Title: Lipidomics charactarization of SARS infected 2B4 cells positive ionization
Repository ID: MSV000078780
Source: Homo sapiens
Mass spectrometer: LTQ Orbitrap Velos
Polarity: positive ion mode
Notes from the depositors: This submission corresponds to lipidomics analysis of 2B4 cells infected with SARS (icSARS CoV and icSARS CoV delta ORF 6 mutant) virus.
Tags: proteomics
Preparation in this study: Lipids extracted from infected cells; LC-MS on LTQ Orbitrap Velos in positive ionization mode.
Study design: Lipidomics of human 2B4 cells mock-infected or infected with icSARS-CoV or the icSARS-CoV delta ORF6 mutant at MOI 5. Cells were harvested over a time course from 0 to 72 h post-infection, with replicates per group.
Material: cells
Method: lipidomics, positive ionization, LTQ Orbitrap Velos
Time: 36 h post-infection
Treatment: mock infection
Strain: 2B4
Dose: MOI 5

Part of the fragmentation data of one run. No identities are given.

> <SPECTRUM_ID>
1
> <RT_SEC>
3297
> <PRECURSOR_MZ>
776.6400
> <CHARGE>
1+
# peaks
184.0047: 1000
185.0019: 242
185.9953: 85
385.2576: 254
387.2688: 52
390.2473: 111
392.2789: 668
591.5632: 126
634.6274: 74
635.5912: 481
652.6131: 105
758.5447: 134

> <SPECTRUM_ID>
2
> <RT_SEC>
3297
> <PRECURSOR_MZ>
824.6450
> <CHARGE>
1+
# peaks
184.0213: 1000
551.5350: 44
643.6614: 67
644.6802: 43
683.6170: 786
764.6241: 68
765.5817: 87

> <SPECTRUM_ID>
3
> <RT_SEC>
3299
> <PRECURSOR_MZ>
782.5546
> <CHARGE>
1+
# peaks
184.0652: 448
363.3030: 102
390.3015: 49
391.3412: 218
392.3062: 593
393.3016: 60
420.3391: 407
421.3364: 66
599.5430: 169
602.6223: 94
620.6421: 43
641.6277: 407
723.5469: 1000
764.6456: 167

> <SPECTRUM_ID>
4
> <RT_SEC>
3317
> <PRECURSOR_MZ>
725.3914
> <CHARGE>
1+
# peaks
333.3720: 235
340.0040: 167
351.3423: 1000
361.2529: 51
362.2656: 47
364.2752: 196
365.2559: 150
666.5610: 73
707.7971: 163
708.4222: 470

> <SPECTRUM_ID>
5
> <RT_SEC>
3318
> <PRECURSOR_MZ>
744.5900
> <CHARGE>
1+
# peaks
184.0107: 1000
339.2563: 54
378.2715: 81
392.2901: 132
406.2957: 239
420.3127: 55
504.3499: 79
603.5400: 783
726.6154: 93

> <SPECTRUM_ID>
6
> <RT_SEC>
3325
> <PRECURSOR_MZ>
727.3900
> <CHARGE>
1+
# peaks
333.3578: 85
342.0660: 96
351.3314: 513
352.3412: 187
353.3602: 211
363.3245: 151
364.2339: 474
365.3092: 378
366.3146: 103
586.5903: 159
668.5018: 1000
671.4573: 93
709.4972: 297
710.4391: 514

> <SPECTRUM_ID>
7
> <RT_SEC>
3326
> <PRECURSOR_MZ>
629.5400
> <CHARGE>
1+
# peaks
262.2080: 82
264.2450: 171
267.2273: 71
271.2093: 166
289.2297: 152
341.2939: 1000
342.3050: 379
343.3031: 194
345.2691: 444
555.5312: 75
573.5284: 94
610.6236: 182
611.6259: 482
612.5867: 104

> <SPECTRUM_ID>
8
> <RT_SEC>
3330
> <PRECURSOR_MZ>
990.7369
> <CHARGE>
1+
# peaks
387.0991: 163
394.2672: 162
630.6233: 302
648.7546: 245
666.8130: 638
796.5715: 164
834.7552: 282
854.4917: 433
856.5201: 155
905.6315: 398
931.8671: 399
940.8715: 203
955.8578: 171
972.7051: 1000

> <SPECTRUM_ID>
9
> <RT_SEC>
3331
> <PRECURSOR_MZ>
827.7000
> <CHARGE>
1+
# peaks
184.0136: 1000
185.0005: 46
628.5892: 219
685.6809: 57
686.6556: 434
809.7139: 186

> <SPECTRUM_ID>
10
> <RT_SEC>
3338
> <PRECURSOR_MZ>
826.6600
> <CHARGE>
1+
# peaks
184.0220: 536
627.5914: 480
683.6571: 41
684.6858: 89
685.6611: 1000

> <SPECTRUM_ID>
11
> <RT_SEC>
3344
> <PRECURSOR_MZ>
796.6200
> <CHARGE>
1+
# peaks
184.0594: 253
604.6679: 57
616.6612: 1000
618.6585: 102
634.6587: 424
655.6231: 151
737.6061: 165

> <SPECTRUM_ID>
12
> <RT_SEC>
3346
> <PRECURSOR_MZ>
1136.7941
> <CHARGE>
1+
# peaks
632.7334: 382
650.7448: 82
794.7078: 87
812.8089: 53
956.9256: 97
974.8776: 111
1118.8159: 1000

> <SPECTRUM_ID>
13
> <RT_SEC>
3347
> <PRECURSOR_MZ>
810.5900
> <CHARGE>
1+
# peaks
184.0078: 510
393.2798: 40
618.6521: 72
625.5436: 136
627.5679: 118
630.6498: 1000
632.6808: 103
648.6381: 461
669.6406: 181
750.5751: 161
751.5620: 803
752.5286: 66
792.6735: 82

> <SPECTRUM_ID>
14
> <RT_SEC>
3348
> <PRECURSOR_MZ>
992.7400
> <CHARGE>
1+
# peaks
356.3422: 196
453.3313: 224
608.5755: 203
668.9030: 254
691.6971: 194
715.4738: 299
744.6195: 207
809.7737: 231
842.7660: 351
856.6331: 637
886.6276: 323
957.9494: 276
974.8022: 1000
975.7397: 771

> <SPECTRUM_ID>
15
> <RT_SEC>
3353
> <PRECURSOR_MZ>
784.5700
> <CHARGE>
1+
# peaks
183.9948: 1000
390.2491: 50
392.2842: 55
393.2635: 56
446.3622: 53
601.5270: 54
643.6050: 537
724.5364: 108
725.5186: 417
766.6692: 64

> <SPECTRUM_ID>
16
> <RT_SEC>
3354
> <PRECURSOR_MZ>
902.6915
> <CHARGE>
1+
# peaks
184.0193: 1000
592.6470: 110
603.6716: 132
766.6862: 58
843.6357: 76
884.7773: 51
885.9246: 51

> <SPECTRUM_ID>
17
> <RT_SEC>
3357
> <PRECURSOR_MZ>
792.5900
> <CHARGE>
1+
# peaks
183.9834: 918
184.9980: 103
185.9899: 56
605.5739: 73
606.5631: 84
607.5447: 650
612.6235: 83
630.6689: 46
651.5309: 1000
733.5208: 137
749.5362: 50
774.5484: 73

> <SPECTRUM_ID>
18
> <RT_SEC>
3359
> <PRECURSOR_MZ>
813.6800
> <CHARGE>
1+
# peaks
184.0314: 1000
628.5723: 290
651.6821: 144
753.6314: 126
754.6262: 110
795.7126: 234

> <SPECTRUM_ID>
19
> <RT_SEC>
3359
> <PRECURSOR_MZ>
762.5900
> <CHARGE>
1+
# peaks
184.0058: 1000
184.9917: 225
186.0128: 85
577.5201: 174

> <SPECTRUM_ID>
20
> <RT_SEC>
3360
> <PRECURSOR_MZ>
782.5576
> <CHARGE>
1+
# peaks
184.0116: 294
391.3027: 73
392.2769: 174
420.3207: 189
599.5141: 167
602.6244: 54
641.5988: 139
723.5052: 1000
724.5028: 40
764.6095: 69

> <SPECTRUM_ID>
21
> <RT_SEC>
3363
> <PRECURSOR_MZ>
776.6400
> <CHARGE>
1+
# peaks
183.9964: 771
184.9809: 205
185.9907: 74
385.2379: 357
387.2723: 66
390.2328: 201
392.2761: 1000
577.5182: 77
591.5431: 325
635.5771: 219
652.6883: 80
733.5814: 73
758.5732: 194

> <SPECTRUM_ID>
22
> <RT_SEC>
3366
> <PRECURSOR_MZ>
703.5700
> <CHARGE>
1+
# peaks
184.0052: 1000
339.2625: 51
340.2654: 59
364.2333: 243
365.2280: 198
685.5933: 224

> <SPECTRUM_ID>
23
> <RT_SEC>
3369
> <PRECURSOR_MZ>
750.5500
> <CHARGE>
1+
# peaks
184.0209: 306
185.0051: 105
186.0641: 47
359.2567: 98
361.2463: 217
364.2500: 1000
365.2612: 64
387.2667: 482
390.2661: 817
392.2910: 330
609.5610: 159
626.6096: 76
732.5638: 333

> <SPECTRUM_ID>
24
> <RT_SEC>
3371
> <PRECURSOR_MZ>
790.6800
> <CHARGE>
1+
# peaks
184.0194: 1000
184.9824: 158
605.5724: 697
649.5410: 66
772.7087: 76

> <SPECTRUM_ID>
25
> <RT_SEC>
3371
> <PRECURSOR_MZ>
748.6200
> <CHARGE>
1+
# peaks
184.0261: 1000
184.9399: 61
364.2516: 258
385.2587: 102
607.5915: 190
730.5324: 48

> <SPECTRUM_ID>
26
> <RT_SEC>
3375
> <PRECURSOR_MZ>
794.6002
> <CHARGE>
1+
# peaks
184.0248: 1000
434.3409: 87
653.5967: 599
735.5728: 435

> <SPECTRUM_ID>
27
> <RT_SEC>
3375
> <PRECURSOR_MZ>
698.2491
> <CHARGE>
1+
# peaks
149.0435: 587
167.0541: 202
209.0096: 56
221.0824: 1000
225.0410: 885
227.0205: 65
239.0927: 548
281.0488: 312
295.1004: 289
299.0593: 474
355.0665: 86
369.1176: 105

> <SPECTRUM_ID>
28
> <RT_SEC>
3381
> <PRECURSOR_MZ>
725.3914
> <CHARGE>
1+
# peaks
333.3321: 202
339.9680: 175
351.3079: 838
361.2638: 215
362.2507: 339
364.2587: 1000
365.2386: 874
601.5969: 68
627.5691: 78
666.5071: 546
669.5320: 261
682.5038: 121
707.5491: 427
708.3776: 482

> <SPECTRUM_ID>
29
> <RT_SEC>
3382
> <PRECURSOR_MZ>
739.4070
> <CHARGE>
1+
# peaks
265.2079: 133
303.2433: 93
340.0169: 231
347.3550: 293
365.3408: 1000
378.1888: 72
379.2998: 99
419.3255: 51
457.2989: 54
475.3640: 79
598.6282: 98
603.5330: 225
683.5494: 92
722.2271: 588

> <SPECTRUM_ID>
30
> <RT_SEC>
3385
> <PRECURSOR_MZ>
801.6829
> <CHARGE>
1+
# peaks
184.0359: 1000
185.0063: 126
640.6449: 45
661.6393: 89
759.5909: 58
784.7396: 154

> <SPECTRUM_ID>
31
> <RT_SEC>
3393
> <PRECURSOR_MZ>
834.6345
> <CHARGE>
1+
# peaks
183.9948: 53
361.2422: 131
474.3535: 1000
475.0367: 45
693.6376: 49
816.6763: 111

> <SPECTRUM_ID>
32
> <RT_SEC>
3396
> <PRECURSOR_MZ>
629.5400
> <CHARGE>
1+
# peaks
264.2596: 64
267.2355: 45
271.2321: 120
289.2485: 59
341.2822: 1000
342.2841: 359
343.2762: 216
345.2586: 209
361.3466: 54
519.5872: 62
537.5049: 196
555.5743: 67
611.5525: 161
612.6917: 92

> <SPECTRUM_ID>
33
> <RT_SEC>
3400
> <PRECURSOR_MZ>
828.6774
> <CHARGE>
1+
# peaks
184.0194: 1000
184.9282: 51
629.5818: 124
666.6691: 138
687.6511: 104
769.5615: 58
810.7169: 72

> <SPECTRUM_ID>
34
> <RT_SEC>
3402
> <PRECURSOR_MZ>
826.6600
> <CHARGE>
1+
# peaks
184.0106: 1000
504.4999: 42
627.5643: 916
641.6586: 55
685.6508: 906
766.6147: 59
767.6036: 108

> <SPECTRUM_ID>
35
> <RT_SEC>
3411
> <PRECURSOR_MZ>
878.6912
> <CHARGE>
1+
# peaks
184.0083: 1000
737.7473: 110
761.7211: 41
878.6938: 134

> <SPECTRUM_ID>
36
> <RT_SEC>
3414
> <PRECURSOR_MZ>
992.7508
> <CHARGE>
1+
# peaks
650.7827: 52
668.7722: 1000
830.6398: 237
856.5863: 133
857.3536: 45
907.6606: 55
951.0084: 49
974.8589: 89
975.7972: 111

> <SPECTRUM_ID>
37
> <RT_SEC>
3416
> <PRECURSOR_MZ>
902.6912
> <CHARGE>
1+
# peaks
184.0042: 1000
603.5151: 154
719.7150: 74
761.7417: 109
843.6038: 343
884.8359: 48
885.7208: 89
902.6807: 97

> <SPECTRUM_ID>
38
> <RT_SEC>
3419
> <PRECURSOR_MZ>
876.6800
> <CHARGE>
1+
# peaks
183.9912: 1000
577.5312: 227
603.6390: 104
691.6215: 40
735.6339: 87
817.6702: 78
859.8828: 44

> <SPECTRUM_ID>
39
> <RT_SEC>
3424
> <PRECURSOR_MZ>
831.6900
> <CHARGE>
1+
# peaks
184.0159: 1000
185.0080: 110
669.7910: 84
690.6788: 44
705.5321: 55
772.5536: 43
773.5197: 41
788.6275: 61
813.7335: 267

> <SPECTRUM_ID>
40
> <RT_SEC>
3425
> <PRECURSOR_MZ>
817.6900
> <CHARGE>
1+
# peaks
184.0400: 1000
185.0271: 188
186.0378: 56
632.6188: 191
654.6952: 127
655.6887: 919
758.5522: 62
759.5613: 55
799.7330: 117

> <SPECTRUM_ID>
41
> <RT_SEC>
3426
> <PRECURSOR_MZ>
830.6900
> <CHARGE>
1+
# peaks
184.0104: 1000
185.0048: 139
668.6946: 64
689.6234: 65
771.5133: 60
787.5954: 92
812.7421: 100

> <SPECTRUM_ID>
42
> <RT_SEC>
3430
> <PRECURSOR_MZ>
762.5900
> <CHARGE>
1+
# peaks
184.0189: 1000
185.0187: 216
186.0084: 87
577.5298: 153
621.6219: 75

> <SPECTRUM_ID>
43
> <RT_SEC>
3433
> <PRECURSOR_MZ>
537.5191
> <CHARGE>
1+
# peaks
127.0836: 92
141.0688: 162
155.1159: 222
169.1271: 139
183.1571: 110
225.1651: 396
239.2045: 152
263.2297: 257
281.2191: 1000
282.0673: 88
297.2585: 276
504.1079: 183
520.0302: 802
521.1351: 158

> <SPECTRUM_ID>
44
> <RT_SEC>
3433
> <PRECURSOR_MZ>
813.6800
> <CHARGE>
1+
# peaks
184.0024: 1000
628.5748: 398
630.6475: 113
631.6578: 465
632.6478: 972
633.6414: 834
634.6456: 110
635.6695: 86
649.6566: 207
650.6459: 461
651.6500: 413
753.6283: 53
754.5599: 59
795.6958: 264

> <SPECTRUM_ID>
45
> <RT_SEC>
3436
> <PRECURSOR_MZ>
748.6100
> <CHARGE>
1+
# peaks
184.0059: 1000
184.9883: 62
364.2293: 247
385.2448: 94
607.5523: 104
730.5330: 47

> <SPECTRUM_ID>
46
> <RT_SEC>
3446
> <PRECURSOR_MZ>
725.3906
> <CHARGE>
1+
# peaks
333.3320: 238
339.9954: 171
351.3491: 932
361.2555: 250
362.2555: 247
364.2697: 1000
365.2541: 719
627.5148: 66
666.5281: 498
669.4590: 115
681.5994: 73
706.7940: 64
707.7473: 587
708.4562: 372

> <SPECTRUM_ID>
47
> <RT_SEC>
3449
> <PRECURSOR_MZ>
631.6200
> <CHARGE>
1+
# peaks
264.2561: 1000
265.2350: 378
282.2473: 77
600.6424: 107
601.6636: 154
612.6633: 682
613.6273: 1000
631.6245: 102

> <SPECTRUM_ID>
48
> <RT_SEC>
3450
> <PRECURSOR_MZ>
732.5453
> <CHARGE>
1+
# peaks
183.9997: 1000
364.2302: 101
392.2986: 152
393.2816: 43
420.3190: 166
591.5724: 80
714.5909: 76

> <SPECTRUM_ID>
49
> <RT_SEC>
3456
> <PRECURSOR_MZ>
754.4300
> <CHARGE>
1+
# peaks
339.9741: 165
340.9734: 53
361.3488: 117
362.3615: 305
363.3450: 43
379.3898: 366
380.3752: 1000
392.2944: 135
613.5805: 56
695.4615: 94
737.3223: 586

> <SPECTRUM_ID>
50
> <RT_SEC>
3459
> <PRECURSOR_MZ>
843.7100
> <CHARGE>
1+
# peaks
183.9870: 1000
184.9982: 238
185.9955: 69
459.2127: 59
505.2463: 130
658.5670: 52
784.6015: 52
785.5771: 68
824.8738: 67
825.7171: 343

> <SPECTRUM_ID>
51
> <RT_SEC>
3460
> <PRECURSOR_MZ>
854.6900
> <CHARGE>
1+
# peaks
184.0053: 1000
184.9874: 68
655.5846: 50
713.6727: 230
794.6214: 76
795.5815: 57
854.6850: 61

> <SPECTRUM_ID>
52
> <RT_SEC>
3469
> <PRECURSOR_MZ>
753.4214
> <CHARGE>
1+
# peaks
339.9953: 180
361.3635: 330
379.3424: 1000
735.5206: 42
736.3932: 393

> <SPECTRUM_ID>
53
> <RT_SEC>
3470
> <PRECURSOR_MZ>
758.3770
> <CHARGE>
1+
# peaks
184.0270: 1000
339.2803: 88
364.2560: 185
367.3052: 128
392.2863: 428
395.3351: 59
420.2998: 488
740.6311: 165
758.3845: 427

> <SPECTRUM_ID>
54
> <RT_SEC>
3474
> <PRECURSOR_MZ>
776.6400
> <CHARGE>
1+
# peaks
184.0125: 1000
184.9464: 73
385.2411: 104
390.2628: 73
392.2599: 293
591.5798: 146
635.5992: 53
758.5851: 57

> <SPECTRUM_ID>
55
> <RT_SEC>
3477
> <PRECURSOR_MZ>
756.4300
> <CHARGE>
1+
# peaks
183.9990: 235
341.9507: 159
343.0572: 89
362.4381: 470
364.3955: 130
379.3736: 267
380.3694: 1000
381.3885: 321
382.3656: 281
390.3295: 153
418.4046: 102
697.4577: 431
738.8229: 209
739.4936: 685

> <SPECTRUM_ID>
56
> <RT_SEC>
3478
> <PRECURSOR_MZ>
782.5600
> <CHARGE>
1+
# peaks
184.0199: 320
392.2797: 40
599.5399: 163
641.6108: 76
723.5411: 1000
724.5737: 41

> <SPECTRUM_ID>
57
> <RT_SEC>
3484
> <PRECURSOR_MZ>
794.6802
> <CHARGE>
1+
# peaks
184.0721: 602
252.2668: 128
264.2668: 1000
282.2772: 108

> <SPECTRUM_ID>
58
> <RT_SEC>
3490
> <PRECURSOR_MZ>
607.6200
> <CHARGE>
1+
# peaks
266.2482: 178
267.2478: 162
284.2838: 44
551.3526: 337
589.6588: 1000
607.6209: 76

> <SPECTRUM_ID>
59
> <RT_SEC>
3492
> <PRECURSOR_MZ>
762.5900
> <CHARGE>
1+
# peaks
184.0145: 1000
185.0188: 228
186.0040: 94
577.5253: 251
621.5694: 42
762.5894: 45

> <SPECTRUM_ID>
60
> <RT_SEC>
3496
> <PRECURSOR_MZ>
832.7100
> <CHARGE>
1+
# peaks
184.0214: 61
281.0081: 69
355.0315: 262
356.0498: 64
503.1776: 42
668.6752: 114
669.6941: 289
670.6861: 1000

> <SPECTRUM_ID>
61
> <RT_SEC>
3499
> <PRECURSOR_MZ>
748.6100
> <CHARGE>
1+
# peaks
184.0362: 1000
185.0127: 77
364.2660: 450
385.2817: 161
390.2520: 41
607.5925: 156
730.5892: 83

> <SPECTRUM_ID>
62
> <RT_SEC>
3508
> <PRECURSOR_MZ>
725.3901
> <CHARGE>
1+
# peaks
333.3253: 176
339.9616: 135
351.3278: 659
361.2377: 216
362.2509: 293
364.2210: 1000
365.2428: 758
601.6110: 74
627.5674: 68
666.4841: 547
669.5280: 66
706.6070: 52
707.5712: 364
708.3591: 371

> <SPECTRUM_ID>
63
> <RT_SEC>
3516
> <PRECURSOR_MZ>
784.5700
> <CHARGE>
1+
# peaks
184.0208: 1000
390.3026: 90
392.2920: 182
393.4018: 74
446.3621: 95
448.3514: 53
601.5128: 56
643.6642: 68
724.5361: 99
725.5303: 455
766.7280: 86

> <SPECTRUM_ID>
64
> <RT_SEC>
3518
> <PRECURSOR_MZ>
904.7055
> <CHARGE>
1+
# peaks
184.0312: 1000
184.8127: 52
592.4847: 87
603.6223: 52
605.5965: 83
689.3604: 44
763.7951: 92
768.6741: 172
782.7475: 65
819.4948: 41
845.6523: 159
886.6982: 53
887.6771: 124

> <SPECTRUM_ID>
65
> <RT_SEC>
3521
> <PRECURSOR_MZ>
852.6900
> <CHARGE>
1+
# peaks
124.9989: 45
184.0720: 1000
425.3954: 67
852.6829: 302

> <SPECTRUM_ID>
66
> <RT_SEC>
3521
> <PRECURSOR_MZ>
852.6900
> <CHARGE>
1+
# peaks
184.0241: 69
711.6597: 1000

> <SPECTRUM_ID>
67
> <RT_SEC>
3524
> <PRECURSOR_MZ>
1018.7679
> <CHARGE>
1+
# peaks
430.3673: 236
613.6453: 252
628.5720: 267
755.6616: 223
759.6943: 290
764.7913: 273
839.4312: 294
882.5779: 852
917.5368: 229
933.7227: 523
983.2722: 363
984.2365: 529
1000.7363: 1000
1001.8806: 559

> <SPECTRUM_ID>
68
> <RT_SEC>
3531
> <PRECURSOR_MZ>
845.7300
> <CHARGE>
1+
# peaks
184.0026: 1000
184.9928: 194
185.9994: 51
660.6129: 186
786.6780: 59
827.7453: 142

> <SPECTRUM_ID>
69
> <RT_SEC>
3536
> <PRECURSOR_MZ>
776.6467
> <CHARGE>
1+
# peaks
184.0313: 1000
185.0320: 47
385.2609: 70
390.2750: 59
392.2903: 191
591.5649: 105
635.6396: 52
758.6301: 40

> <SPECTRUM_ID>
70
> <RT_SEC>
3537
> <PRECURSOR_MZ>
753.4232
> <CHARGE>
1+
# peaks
339.9541: 175
361.3166: 446
362.2462: 175
364.2534: 92
365.2305: 71
379.3445: 1000
392.2709: 675
393.2799: 552
612.6258: 114
697.6122: 59
709.5194: 68
710.6121: 64
735.6092: 268
736.4087: 338

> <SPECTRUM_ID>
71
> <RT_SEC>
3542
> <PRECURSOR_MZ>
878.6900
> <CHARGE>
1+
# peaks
183.9907: 1000
577.5223: 52
579.5347: 76
605.5808: 60
737.6514: 759
761.6669: 47
819.6548: 77

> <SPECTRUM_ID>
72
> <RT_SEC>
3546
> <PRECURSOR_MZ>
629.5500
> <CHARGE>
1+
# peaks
264.2251: 84
267.2991: 54
271.2053: 93
289.2234: 81
341.2754: 1000
342.2964: 399
343.2853: 257
345.2640: 249
555.6228: 45
611.5714: 64
612.5580: 51

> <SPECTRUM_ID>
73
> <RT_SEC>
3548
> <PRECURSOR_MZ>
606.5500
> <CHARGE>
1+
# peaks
247.1725: 105
248.1804: 81
265.2024: 527
266.2088: 562
267.2224: 234
268.3090: 149
284.2476: 370
321.2817: 93
340.3279: 1000
341.2844: 144
532.5411: 85
551.3388: 142
588.6293: 740
589.6391: 165

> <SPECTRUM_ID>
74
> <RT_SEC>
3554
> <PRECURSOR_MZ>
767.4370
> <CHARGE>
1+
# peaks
184.0021: 541
184.9955: 54
339.9413: 134
375.3437: 298
393.3756: 903
625.5139: 73
626.5453: 1000
627.6047: 58
642.6708: 54
707.5216: 250
708.5289: 174
711.5739: 55
749.6930: 101
750.4301: 255

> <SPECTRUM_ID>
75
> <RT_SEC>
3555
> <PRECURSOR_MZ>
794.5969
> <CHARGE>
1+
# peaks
183.9849: 1000
264.2298: 121
523.4384: 89
614.6042: 256
632.6099: 75
653.5427: 637
735.5267: 336
776.5126: 44
794.5861: 73

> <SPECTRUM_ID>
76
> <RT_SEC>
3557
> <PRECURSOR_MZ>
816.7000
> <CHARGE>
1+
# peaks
183.9953: 1000
184.9928: 112
631.5516: 49
654.6823: 80
797.7125: 58
798.6817: 203

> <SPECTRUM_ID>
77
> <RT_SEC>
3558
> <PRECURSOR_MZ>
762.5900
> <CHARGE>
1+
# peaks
183.9981: 1000
184.9979: 251
186.0125: 92
577.5222: 251

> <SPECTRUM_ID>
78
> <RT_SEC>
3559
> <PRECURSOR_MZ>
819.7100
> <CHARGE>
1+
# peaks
184.0265: 1000
185.0266: 240
186.0236: 80
634.6038: 48
800.9052: 45
801.7541: 128

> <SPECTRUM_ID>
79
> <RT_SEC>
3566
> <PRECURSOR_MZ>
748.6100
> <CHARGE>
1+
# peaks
183.9971: 1000
184.9946: 72
364.2140: 525
385.2480: 207
390.2511: 45
607.5750: 149
730.5145: 101

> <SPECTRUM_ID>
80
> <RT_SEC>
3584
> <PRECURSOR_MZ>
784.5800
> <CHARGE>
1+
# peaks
184.0251: 1000
390.2773: 52
392.2803: 91
446.3416: 75
601.6145: 54
643.6826: 64
724.5660: 121
725.5397: 422
766.6757: 69

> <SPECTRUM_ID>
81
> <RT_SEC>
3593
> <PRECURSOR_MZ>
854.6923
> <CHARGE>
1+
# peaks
184.0151: 966
184.9498: 46
655.5670: 87
692.7179: 48
712.7916: 46
713.6692: 1000
794.7085: 60
795.6006: 126
796.6028: 300
836.5907: 45
837.5752: 53

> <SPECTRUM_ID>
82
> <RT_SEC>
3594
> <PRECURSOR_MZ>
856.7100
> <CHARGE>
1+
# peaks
184.0095: 380
185.0227: 44
676.7479: 156
694.6820: 80
715.6805: 266
769.4885: 70
791.5624: 51
796.5984: 87
797.6669: 286
798.6121: 70
838.7234: 1000

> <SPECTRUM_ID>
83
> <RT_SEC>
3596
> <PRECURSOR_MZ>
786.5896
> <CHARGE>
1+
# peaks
184.0161: 1000
339.2545: 57
364.2285: 50
392.2576: 849
395.3195: 283
420.3013: 117
448.3449: 321
474.3550: 56
768.6313: 186

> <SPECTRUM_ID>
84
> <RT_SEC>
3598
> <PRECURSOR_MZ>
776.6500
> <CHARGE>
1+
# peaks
184.0235: 1000
184.9263: 57
385.2650: 143
390.2579: 114
392.2837: 415
577.5426: 53
591.5749: 248
635.5721: 73
758.6066: 89

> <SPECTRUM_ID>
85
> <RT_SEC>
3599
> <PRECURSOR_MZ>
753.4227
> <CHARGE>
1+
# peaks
339.9542: 164
361.3006: 608
362.3143: 285
364.2423: 149
365.2940: 117
379.3628: 930
390.2707: 112
392.2788: 1000
393.2709: 916
612.5471: 175
697.5281: 90
710.5806: 73
735.5996: 454
736.3762: 396

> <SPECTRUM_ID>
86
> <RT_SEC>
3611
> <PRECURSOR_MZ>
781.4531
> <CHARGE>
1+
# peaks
339.9753: 126
389.3763: 387
407.3834: 1000
656.6439: 183
657.6559: 118
721.5007: 65
764.3387: 290

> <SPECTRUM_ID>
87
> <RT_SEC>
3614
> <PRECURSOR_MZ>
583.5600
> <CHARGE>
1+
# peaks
298.3084: 1000
299.3116: 615
311.2924: 866
312.2954: 612

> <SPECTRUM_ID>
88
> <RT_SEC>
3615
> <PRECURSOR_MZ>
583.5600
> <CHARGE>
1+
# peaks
273.2744: 40
298.2894: 1000
299.2935: 842
300.2683: 47
311.2798: 969
312.2896: 872
565.5574: 120

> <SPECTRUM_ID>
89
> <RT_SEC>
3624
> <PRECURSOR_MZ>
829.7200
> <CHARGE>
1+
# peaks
183.9916: 1000
184.9580: 56
630.5778: 52
667.6965: 183
688.6402: 167
771.5326: 87
811.6793: 222

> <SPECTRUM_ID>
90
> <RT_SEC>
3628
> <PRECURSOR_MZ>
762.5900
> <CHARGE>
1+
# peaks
184.0081: 1000
184.9897: 232
185.9959: 89
577.5406: 161
621.6135: 43
762.5877: 47

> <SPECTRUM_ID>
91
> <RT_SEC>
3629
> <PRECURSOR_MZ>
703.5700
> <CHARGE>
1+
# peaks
183.9938: 1000
364.2566: 117
365.2557: 108
685.5989: 190
